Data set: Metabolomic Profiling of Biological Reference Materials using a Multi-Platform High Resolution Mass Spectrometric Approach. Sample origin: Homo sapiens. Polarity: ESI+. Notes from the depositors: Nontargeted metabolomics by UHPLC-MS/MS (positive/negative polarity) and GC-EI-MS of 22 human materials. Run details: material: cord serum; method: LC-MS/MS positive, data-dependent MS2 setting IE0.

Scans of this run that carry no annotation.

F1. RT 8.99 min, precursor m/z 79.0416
- 79.0416 | 100;
- 56.9650 | 51;
- 53.0025 | 42;
- 55.0182 | 16;
- 76.5151 | 11;
- 67.5100 | 10;
- 52.0311 | 9;
- 53.0389 | 5;
- 51.0232 | 3;
- 71.0128 | 2

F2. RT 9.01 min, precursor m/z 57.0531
- 57.0531 | 100;
- 53.0025 | 2

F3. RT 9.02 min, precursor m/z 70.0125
- 56.9651 | 100;
- 67.5099 | 31;
- 58.5047 | 4;
- 68.0496 | 3

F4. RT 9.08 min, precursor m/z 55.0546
- 55.0545 | 100;
- 53.0389 | 36;
- 53.0025 | 18;
- 51.0232 | 1

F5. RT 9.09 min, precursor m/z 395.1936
- 126.1276 | 100;
- 395.1938 | 52;
- 377.1832 | 16

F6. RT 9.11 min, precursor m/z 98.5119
- 56.9651 | 100;
- 87.0040 | 16;
- 81.0698 | 6;
- 72.9371 | 6;
- 71.0491 | 4;
- 70.0652 | 4;
- 96.0093 | 4;
- 69.0335 | 3;
- 56.9423 | 3

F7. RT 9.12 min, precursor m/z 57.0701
- 53.0026 | 100

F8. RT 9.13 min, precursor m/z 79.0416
- 79.0416 | 100;
- 56.9650 | 48;
- 53.0025 | 48;
- 55.0182 | 16;
- 76.5151 | 13;
- 67.5099 | 10;
- 52.0311 | 7;
- 51.0232 | 3;
- 53.0389 | 3;
- 54.0103 | 2

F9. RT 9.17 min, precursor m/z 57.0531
- 57.0531 | 100;
- 53.0024 | 2

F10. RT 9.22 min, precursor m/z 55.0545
- 55.0545 | 100;
- 53.0389 | 35;
- 53.0025 | 15;
- 51.0232 | 1

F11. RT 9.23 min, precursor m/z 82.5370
- 71.0291 | 100;
- 80.0343 | 43;
- 55.0545 | 23;
- 58.9980 | 10;
- 77.0083 | 10;
- 60.0217 | 3;
- 78.0093 | 3;
- 80.0577 | 3;
- 56.9650 | 3

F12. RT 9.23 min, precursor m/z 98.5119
- 56.9651 | 100;
- 87.0040 | 12;
- 72.9371 | 7;
- 96.0092 | 5;
- 81.0700 | 5;
- 71.0492 | 5;
- 90.9476 | 4;
- 70.0651 | 3;
- 56.9425 | 3;
- 71.0604 | 3

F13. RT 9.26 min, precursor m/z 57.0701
- 53.0026 | 100

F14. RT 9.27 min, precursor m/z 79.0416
- 79.0416 | 100;
- 53.0025 | 53;
- 56.9651 | 50;
- 55.0182 | 18;
- 76.5151 | 10;
- 52.0311 | 8;
- 67.5100 | 8;
- 51.0231 | 2;
- 53.9977 | 2;
- 77.0125 | 2

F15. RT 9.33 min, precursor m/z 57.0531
- 57.0531 | 100;
- 53.0025 | 1

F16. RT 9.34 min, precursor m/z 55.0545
- 55.0545 | 100;
- 53.0389 | 37;
- 53.0025 | 17;
- 51.0233 | 1

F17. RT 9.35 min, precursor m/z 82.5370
- 71.0291 | 100;
- 80.0343 | 46;
- 55.0546 | 21;
- 77.0083 | 13;
- 58.9979 | 10;
- 60.0216 | 5;
- 56.9651 | 4;
- 80.0573 | 4;
- 59.9986 | 4

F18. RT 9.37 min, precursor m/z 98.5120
- 56.9651 | 100;
- 87.0042 | 11;
- 81.0698 | 6;
- 72.9372 | 5;
- 71.0492 | 4;
- 90.9475 | 4;
- 70.0652 | 4;
- 56.9424 | 4

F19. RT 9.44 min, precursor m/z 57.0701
- 53.0025 | 100

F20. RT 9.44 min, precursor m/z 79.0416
- 79.0416 | 100;
- 53.0025 | 47;
- 56.9650 | 45;
- 55.0182 | 16;
- 76.5151 | 11;
- 67.5100 | 11;
- 52.0312 | 10;
- 51.0233 | 3;
- 53.0389 | 2;
- 50.0154 | 2

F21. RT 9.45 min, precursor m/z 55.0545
- 55.0545 | 100;
- 53.0389 | 35;
- 53.0025 | 15;
- 51.0233 | 2

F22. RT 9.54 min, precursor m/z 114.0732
- 91.0573 | 100;
- 72.9371 | 77;
- 90.9476 | 51;
- 73.0468 | 24;
- 108.9582 | 13;
- 71.0291 | 9;
- 72.0808 | 8;
- 80.0343 | 4

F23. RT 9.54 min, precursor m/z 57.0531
- 57.0531 | 100;
- 53.0025 | 2

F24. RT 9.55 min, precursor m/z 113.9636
- 91.0573 | 100;
- 72.9371 | 78;
- 90.9476 | 50;
- 73.0468 | 23;
- 108.9583 | 11;
- 113.9635 | 10;
- 72.0808 | 8;
- 86.0713 | 3

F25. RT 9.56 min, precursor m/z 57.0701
- 53.0026 | 100

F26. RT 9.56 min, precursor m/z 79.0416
- 79.0416 | 100;
- 53.0025 | 49;
- 56.9650 | 48;
- 55.0181 | 19;
- 76.5151 | 11;
- 67.5100 | 11;
- 52.0311 | 8;
- 54.0103 | 3;
- 53.0389 | 2;
- 53.9978 | 2

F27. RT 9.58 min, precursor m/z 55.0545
- 55.0545 | 100;
- 53.0389 | 42;
- 53.0025 | 16;
- 51.0233 | 2

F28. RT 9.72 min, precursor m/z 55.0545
- 55.0545 | 100;
- 53.0389 | 38;
- 53.0026 | 18;
- 51.0232 | 2

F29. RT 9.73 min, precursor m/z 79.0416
- 79.0416 | 100;
- 53.0025 | 45;
- 56.9651 | 43;
- 55.0182 | 15;
- 67.5100 | 12;
- 52.0311 | 9;
- 76.5152 | 8;
- 71.0127 | 3;
- 54.0103 | 3;
- 53.9978 | 2

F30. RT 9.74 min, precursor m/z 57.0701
- 53.0025 | 100

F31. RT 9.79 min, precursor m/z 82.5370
- 71.0291 | 100;
- 80.0344 | 60;
- 55.0546 | 23;
- 77.0082 | 15;
- 58.9980 | 12;
- 60.0217 | 8;
- 56.9651 | 4;
- 78.0094 | 3;
- 59.9988 | 3

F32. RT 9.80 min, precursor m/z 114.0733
- 91.0573 | 100;
- 72.9371 | 68;
- 90.9476 | 42;
- 73.0468 | 23;
- 108.9582 | 11;
- 71.0291 | 8;
- 72.0807 | 8;
- 80.0344 | 4

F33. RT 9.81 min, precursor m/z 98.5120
- 56.9651 | 100;
- 87.0040 | 11;
- 81.0698 | 5;
- 71.0491 | 4;
- 72.9369 | 4;
- 70.0651 | 3

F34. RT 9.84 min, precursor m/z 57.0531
- 57.0531 | 100;
- 53.0025 | 2

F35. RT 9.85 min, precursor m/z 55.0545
- 55.0545 | 100;
- 53.0389 | 33;
- 53.0025 | 19;
- 51.0232 | 1

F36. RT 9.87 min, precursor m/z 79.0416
- 79.0416 | 100;
- 53.0025 | 48;
- 56.9651 | 41;
- 55.0182 | 14;
- 76.5152 | 11;
- 52.0311 | 10;
- 67.5099 | 10;
- 71.0128 | 3;
- 51.0232 | 3;
- 53.0388 | 3

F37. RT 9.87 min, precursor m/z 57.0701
- 53.0025 | 100

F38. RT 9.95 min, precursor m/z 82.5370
- 71.0291 | 100;
- 80.0343 | 45;
- 55.0545 | 28;
- 77.0084 | 11;
- 58.9980 | 10;
- 62.0237 | 5;
- 69.0268 | 4;
- 80.0576 | 4

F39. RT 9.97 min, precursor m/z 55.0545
- 55.0545 | 100;
- 53.0389 | 40;
- 53.0025 | 17;
- 51.0233 | 2

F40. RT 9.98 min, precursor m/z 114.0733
- 91.0573 | 100;
- 72.9371 | 59;
- 90.9476 | 37;
- 73.0468 | 24;
- 108.9582 | 9;
- 72.0808 | 7;
- 71.0291 | 7;
- 80.0343 | 4

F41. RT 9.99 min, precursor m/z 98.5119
- 56.9650 | 100;
- 87.0039 | 11;
- 72.9371 | 5;
- 81.0697 | 4;
- 71.0491 | 3;
- 70.0652 | 3

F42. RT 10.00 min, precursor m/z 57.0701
- 53.0025 | 100

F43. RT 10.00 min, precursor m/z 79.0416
- 79.0416 | 100;
- 53.0025 | 50;
- 56.9651 | 33;
- 55.0181 | 16;
- 67.5100 | 9;
- 52.0311 | 8;
- 76.5151 | 7;
- 53.0389 | 2;
- 71.0127 | 2;
- 51.0233 | 2

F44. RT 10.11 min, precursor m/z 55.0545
- 55.0545 | 100;
- 53.0389 | 37;
- 53.0026 | 18;
- 51.0232 | 2

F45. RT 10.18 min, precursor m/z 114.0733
- 91.0573 | 100;
- 72.9371 | 52;
- 90.9476 | 36;
- 73.0468 | 23;
- 108.9583 | 9;
- 72.0807 | 6

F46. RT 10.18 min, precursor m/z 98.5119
- 56.9651 | 100;
- 87.0041 | 10;
- 81.0698 | 5;
- 71.0492 | 4;
- 96.0093 | 4;
- 70.0652 | 3

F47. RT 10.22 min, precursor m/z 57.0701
- 53.0025 | 100

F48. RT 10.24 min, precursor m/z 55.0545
- 55.0545 | 100;
- 53.0389 | 40;
- 53.0025 | 17;
- 51.0233 | 2

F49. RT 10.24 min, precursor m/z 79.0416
- 79.0416 | 100;
- 53.0025 | 46;
- 56.9650 | 33;
- 55.0181 | 17;
- 76.5152 | 9;
- 67.5100 | 9;
- 52.0311 | 8;
- 53.0389 | 3;
- 53.9980 | 2;
- 71.0127 | 2

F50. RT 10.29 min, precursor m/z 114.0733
- 91.0573 | 100;
- 72.9371 | 51;
- 90.9476 | 31;
- 73.0468 | 24;
- 71.0291 | 9;
- 72.0808 | 8;
- 108.9582 | 7

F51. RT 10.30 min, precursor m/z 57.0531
- 57.0531 | 100;
- 53.0025 | 1

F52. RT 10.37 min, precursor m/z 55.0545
- 55.0545 | 100;
- 53.0389 | 35;
- 53.0025 | 16;
- 51.0233 | 2

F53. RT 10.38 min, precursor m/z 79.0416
- 79.0416 | 100;
- 53.0025 | 49;
- 56.9651 | 36;
- 55.0181 | 16;
- 52.0311 | 9;
- 67.5100 | 9;
- 76.5152 | 8;
- 71.0127 | 3;
- 53.0388 | 3;
- 54.0103 | 2

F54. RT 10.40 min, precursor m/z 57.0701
- 53.0025 | 100

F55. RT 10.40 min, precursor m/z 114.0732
- 91.0573 | 100;
- 72.9371 | 45;
- 90.9476 | 28;
- 73.0468 | 23;
- 72.0808 | 8;
- 108.9582 | 7;
- 71.0291 | 7;
- 80.0343 | 3

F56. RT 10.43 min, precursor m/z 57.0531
- 57.0531 | 100;
- 53.0025 | 1

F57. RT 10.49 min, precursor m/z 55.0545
- 55.0545 | 100;
- 53.0389 | 37;
- 53.0025 | 16;
- 51.0233 | 1

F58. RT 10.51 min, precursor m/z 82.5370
- 71.0291 | 100;
- 80.0343 | 36;
- 55.0545 | 22;
- 77.0084 | 13;
- 58.9980 | 12;
- 80.0574 | 3;
- 69.0269 | 3

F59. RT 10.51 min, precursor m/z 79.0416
- 79.0416 | 100;
- 53.0025 | 47;
- 56.9651 | 30;
- 55.0182 | 17;
- 52.0310 | 10;
- 67.5099 | 8;
- 76.5151 | 7;
- 51.0233 | 2;
- 71.0127 | 2;
- 53.0389 | 2

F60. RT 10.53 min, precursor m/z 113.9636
- 91.0573 | 100;
- 72.9371 | 41;
- 90.9477 | 24;
- 73.0468 | 23;
- 108.9583 | 6;
- 72.0808 | 5;
- 113.9636 | 5

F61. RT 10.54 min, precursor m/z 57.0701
- 53.0027 | 100

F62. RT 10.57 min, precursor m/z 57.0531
- 57.0531 | 100;
- 53.0025 | 1

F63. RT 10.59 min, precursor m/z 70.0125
- 56.9650 | 100;
- 67.5099 | 27;
- 53.0389 | 4

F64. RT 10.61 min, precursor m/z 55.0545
- 55.0545 | 100;
- 53.0389 | 36;
- 53.0025 | 17

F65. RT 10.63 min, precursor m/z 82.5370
- 71.0291 | 100;
- 80.0343 | 52;
- 55.0545 | 34;
- 77.0082 | 12;
- 58.9980 | 12;
- 56.9650 | 8;
- 60.0217 | 5;
- 80.0575 | 5;
- 53.0026 | 4;
- 62.0241 | 4

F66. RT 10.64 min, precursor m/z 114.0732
- 91.0573 | 100;
- 72.9371 | 39;
- 90.9476 | 24;
- 73.0467 | 23;
- 108.9581 | 7;
- 71.0290 | 6;
- 72.0807 | 5;
- 80.0343 | 3

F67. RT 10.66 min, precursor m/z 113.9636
- 91.0573 | 100;
- 72.9371 | 37;
- 73.0468 | 25;
- 90.9476 | 25;
- 108.9582 | 7;
- 72.0808 | 5;
- 113.9633 | 4

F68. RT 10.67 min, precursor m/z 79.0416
- 79.0416 | 100;
- 53.0025 | 44;
- 56.9651 | 30;
- 55.0182 | 15;
- 52.0312 | 10;
- 76.5152 | 7;
- 67.5099 | 7;
- 71.0128 | 2;
- 50.0156 | 2;
- 53.9977 | 2

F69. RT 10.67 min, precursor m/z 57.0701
- 53.0025 | 100

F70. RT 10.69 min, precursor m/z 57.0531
- 57.0531 | 100;
- 53.0026 | 1

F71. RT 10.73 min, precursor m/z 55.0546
- 55.0545 | 100;
- 53.0389 | 39;
- 53.0025 | 21;
- 51.0232 | 2

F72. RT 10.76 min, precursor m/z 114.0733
- 91.0573 | 100;
- 72.9371 | 35;
- 90.9476 | 23;
- 73.0467 | 23;
- 71.0291 | 7;
- 72.0807 | 6;
- 108.9582 | 5

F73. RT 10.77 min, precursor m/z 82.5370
- 71.0291 | 100;
- 80.0343 | 41;
- 55.0546 | 25;
- 77.0082 | 12;
- 58.9980 | 11;
- 60.0218 | 7;
- 56.9650 | 5;
- 80.0573 | 4;
- 74.0961 | 4;
- 78.0092 | 3

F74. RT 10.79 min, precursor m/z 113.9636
- 91.0573 | 100;
- 72.9371 | 37;
- 90.9476 | 25;
- 73.0468 | 23;
- 72.0807 | 6;
- 71.0291 | 6;
- 108.9583 | 6;
- 113.9635 | 5;
- 80.0343 | 4

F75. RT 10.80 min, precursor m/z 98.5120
- 56.9650 | 100;
- 81.0699 | 12;
- 87.0040 | 9;
- 71.0491 | 4;
- 70.0650 | 4

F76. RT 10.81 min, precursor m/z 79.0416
- 79.0416 | 100;
- 53.0025 | 51;
- 56.9651 | 31;
- 55.0182 | 17;
- 52.0311 | 11;
- 67.5098 | 6;
- 76.5151 | 5;
- 53.0389 | 4;
- 71.0128 | 3;
- 54.0102 | 3

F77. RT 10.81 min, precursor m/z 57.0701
- 53.0025 | 100

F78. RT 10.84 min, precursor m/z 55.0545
- 55.0545 | 100;
- 53.0389 | 33;
- 53.0025 | 18;
- 51.0232 | 2

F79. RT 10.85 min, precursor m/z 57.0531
- 57.0531 | 100;
- 53.0025 | 1

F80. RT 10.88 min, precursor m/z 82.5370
- 71.0291 | 100;
- 80.0343 | 46;
- 55.0545 | 29;
- 58.9980 | 13;
- 77.0083 | 11;
- 56.9652 | 6;
- 60.0219 | 5;
- 69.0268 | 5;
- 73.0644 | 4;
- 78.0091 | 3

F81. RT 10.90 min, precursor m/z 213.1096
- 213.1097 | 100;
- 88.0757 | 22;
- 57.0765 | 6;
- 62.9282 | 6;
- 61.9044 | 5

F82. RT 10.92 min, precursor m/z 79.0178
- 53.0025 | 100;
- 56.9650 | 58;
- 55.0181 | 37;
- 52.0311 | 19;
- 76.5151 | 18;
- 67.5100 | 11;
- 71.0127 | 6;
- 53.0388 | 6;
- 54.0104 | 4;
- 51.0232 | 4

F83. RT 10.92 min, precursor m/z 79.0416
- 79.0416 | 100;
- 53.0025 | 47;
- 56.9651 | 29;
- 55.0181 | 16;
- 52.0311 | 8;
- 76.5149 | 7;
- 67.5099 | 7;
- 53.0389 | 2;
- 71.0127 | 2;
- 54.0104 | 2

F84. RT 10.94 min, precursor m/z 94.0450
- 71.0291 | 100;
- 80.0343 | 41;
- 92.0523 | 7;
- 53.0388 | 3

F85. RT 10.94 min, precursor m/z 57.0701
- 53.0025 | 100

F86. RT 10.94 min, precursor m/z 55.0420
- 53.0389 | 100;
- 55.0419 | 84;
- 53.0025 | 49;
- 51.0233 | 3

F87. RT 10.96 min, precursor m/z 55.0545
- 55.0545 | 100;
- 53.0389 | 37;
- 53.0026 | 19;
- 51.0232 | 2

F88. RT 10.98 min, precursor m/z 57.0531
- 57.0531 | 100;
- 53.0025 | 1

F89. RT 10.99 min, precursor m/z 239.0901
- 197.0806 | 100;
- 239.0894 | 81;
- 221.0804 | 62;
- 195.1013 | 27;
- 179.0701 | 26;
- 193.0855 | 15;
- 177.0908 | 14;
- 211.0967 | 5;
- 162.0102 | 3

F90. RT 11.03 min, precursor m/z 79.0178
- 53.0025 | 100;
- 56.9650 | 51;
- 55.0181 | 32;
- 52.0311 | 21;
- 76.5150 | 13;
- 67.5099 | 13;
- 53.0388 | 6;
- 54.0103 | 5;
- 71.0127 | 5;
- 52.0185 | 4

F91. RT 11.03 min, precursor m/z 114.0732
- 91.0573 | 100;
- 72.9371 | 74;
- 90.9476 | 48;
- 73.0468 | 22;
- 71.0291 | 21;
- 72.0807 | 15;
- 108.9582 | 11;
- 80.0344 | 10;
- 86.0713 | 3;
- 91.0012 | 3

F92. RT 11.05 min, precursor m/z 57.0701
- 53.0025 | 100

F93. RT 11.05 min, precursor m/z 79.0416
- 79.0416 | 100;
- 53.0025 | 46;
- 56.9651 | 25;
- 55.0182 | 17;
- 76.5151 | 8;
- 52.0311 | 7;
- 67.5099 | 4;
- 53.0389 | 2;
- 54.0103 | 2;
- 51.0233 | 2

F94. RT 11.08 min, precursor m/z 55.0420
- 55.0420 | 100;
- 53.0389 | 98;
- 53.0026 | 42;
- 51.0233 | 4

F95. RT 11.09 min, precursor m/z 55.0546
- 55.0545 | 100;
- 53.0389 | 37;
- 53.0025 | 18;
- 51.0233 | 1

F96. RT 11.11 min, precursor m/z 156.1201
- 105.0731 | 100;
- 133.1040 | 41;
- 113.9635 | 20;
- 114.9645 | 13;
- 132.9769 | 9;
- 91.9481 | 9;
- 131.9741 | 9;
- 72.9368 | 8;
- 92.0778 | 7;
- 123.0836 | 7

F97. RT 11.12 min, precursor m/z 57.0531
- 57.0531 | 100;
- 53.0026 | 1

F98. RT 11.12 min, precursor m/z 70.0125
- 56.9650 | 100;
- 67.5098 | 13;
- 53.0389 | 5;
- 65.3089 | 3

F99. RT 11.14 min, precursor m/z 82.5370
- 71.0291 | 100;
- 80.0343 | 36;
- 55.0546 | 26;
- 77.0084 | 11;
- 58.9980 | 7;
- 62.0238 | 6;
- 60.0218 | 6;
- 56.9652 | 4;
- 53.0026 | 4;
- 78.0093 | 4

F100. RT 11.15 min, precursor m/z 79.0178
- 53.0025 | 100;
- 56.9650 | 49;
- 55.0182 | 35;
- 52.0311 | 19;
- 76.5150 | 10;
- 67.5099 | 8;
- 53.0389 | 6;
- 71.0126 | 5;
- 51.0233 | 4;
- 54.0103 | 4

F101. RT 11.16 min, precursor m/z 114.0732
- 91.0573 | 100;
- 72.9371 | 83;
- 90.9476 | 52;
- 73.0468 | 24;
- 72.0808 | 16;
- 108.9582 | 14;
- 71.0291 | 12;
- 80.0343 | 5;
- 86.0712 | 5;
- 55.0545 | 3

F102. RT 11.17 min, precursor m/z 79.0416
- 79.0416 | 100;
- 53.0025 | 51;
- 56.9651 | 28;
- 55.0181 | 16;
- 52.0311 | 10;
- 76.5150 | 8;
- 67.5100 | 6;
- 71.0128 | 3;
- 54.0103 | 3;
- 52.0187 | 2

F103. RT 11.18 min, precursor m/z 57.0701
- 53.0024 | 100

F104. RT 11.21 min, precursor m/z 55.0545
- 55.0545 | 100;
- 53.0389 | 37;
- 53.0025 | 16;
- 51.0233 | 2

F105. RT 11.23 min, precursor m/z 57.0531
- 57.0531 | 100;
- 53.0025 | 1

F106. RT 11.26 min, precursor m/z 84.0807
- 84.0807 | 100;
- 56.0497 | 96

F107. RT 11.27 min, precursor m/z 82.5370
- 71.0291 | 100;
- 80.0343 | 42;
- 55.0545 | 29;
- 58.9981 | 13;
- 77.0082 | 12;
- 56.9651 | 8;
- 60.0218 | 8;
- 73.0651 | 4

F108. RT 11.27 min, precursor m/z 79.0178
- 53.0025 | 100;
- 56.9651 | 54;
- 55.0182 | 33;
- 52.0311 | 20;
- 76.5150 | 13;
- 67.5100 | 9;
- 50.0154 | 5;
- 53.0389 | 5;
- 71.0128 | 5;
- 54.0104 | 4

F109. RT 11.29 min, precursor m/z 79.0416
- 79.0416 | 100;
- 53.0025 | 49;
- 56.9651 | 25;
- 55.0182 | 14;
- 52.0311 | 10;
- 76.5150 | 7;
- 67.5100 | 6;
- 71.0127 | 4;
- 53.0389 | 3;
- 51.0232 | 2

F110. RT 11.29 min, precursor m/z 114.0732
- 91.0573 | 100;
- 72.9371 | 80;
- 90.9476 | 51;
- 71.0290 | 26;
- 73.0467 | 24;
- 108.9582 | 16;
- 72.0808 | 15;
- 80.0343 | 9;
- 91.0009 | 5;
- 86.0712 | 4

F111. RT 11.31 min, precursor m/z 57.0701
- 53.0025 | 100

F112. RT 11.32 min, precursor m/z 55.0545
- 55.0545 | 100;
- 53.0389 | 39;
- 53.0025 | 18;
- 51.0232 | 2

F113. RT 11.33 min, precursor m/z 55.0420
- 53.0389 | 100;
- 55.0420 | 92;
- 53.0025 | 49;
- 51.0233 | 3

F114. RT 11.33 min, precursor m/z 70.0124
- 56.9651 | 100;
- 67.5100 | 29;
- 58.5048 | 5;
- 53.0387 | 4;
- 64.8546 | 3

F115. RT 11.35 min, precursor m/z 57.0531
- 57.0531 | 100;
- 53.0025 | 1

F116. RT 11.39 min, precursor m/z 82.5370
- 71.0291 | 100;
- 80.0343 | 40;
- 55.0545 | 27;
- 58.9981 | 11;
- 77.0083 | 11;
- 56.9651 | 4

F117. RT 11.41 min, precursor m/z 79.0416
- 79.0416 | 100;
- 53.0025 | 48;
- 56.9650 | 26;
- 55.0181 | 16;
- 52.0311 | 8;
- 67.5100 | 6;
- 76.5150 | 6;
- 50.0154 | 2;
- 54.0104 | 2;
- 51.0232 | 2

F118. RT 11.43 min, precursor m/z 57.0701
- 53.0025 | 100
